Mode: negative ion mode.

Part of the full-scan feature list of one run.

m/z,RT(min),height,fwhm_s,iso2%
616.897,0.72,3.8e2,4,45
632.872,0.72,3.5e2,4,40
730.875,0.72,2.6e2,4,54
729.878,0.72,1.9e2,4,-
304.912,0.72,1.7e2,5,-
290.934,0.72,1.7e2,4,-
1103.778,0.72,1.0e2,3,-
500.913,0.73,1.3e3,4,-
502.914,0.73,9.9e2,4,30
501.916,0.73,8.4e2,4,-
516.892,0.73,8.3e2,4,56
386.936,0.73,7.6e2,4,-
630.873,0.73,4.5e2,4,-
388.937,0.73,4.2e2,4,-
174.954,0.73,4.1e2,6,-
614.897,0.73,4.1e2,4,-
631.876,0.73,3.1e2,4,-
744.854,0.73,3.0e2,4,-
746.854,0.73,2.8e2,3,-
745.855,0.73,2.5e2,4,-
860.836,0.73,2.4e2,3,55
728.875,0.73,2.2e2,4,-
747.847,0.73,1.9e2,4,-
858.834,0.73,1.9e2,3,-
974.814,0.73,1.7e2,3,72
275.958,0.73,1.7e2,5,-
874.812,0.73,1.6e2,4,108
748.849,0.73,1.5e2,3,-
844.858,0.73,1.5e2,3,-
973.822,0.73,1.2e2,3,-
988.792,0.73,1.2e2,3,-
1105.778,0.73,1.0e2,3,-
843.865,0.73,1.0e2,2,-
890.793,0.73,1.0e2,4,80
402.913,0.74,7.3e2,4,39
387.939,0.74,3.7e2,4,-
615.897,0.74,2.9e2,4,-
646.851,0.74,2.3e2,4,67
760.833,0.74,2.2e2,3,79
1088.800,0.74,1.2e2,2,-
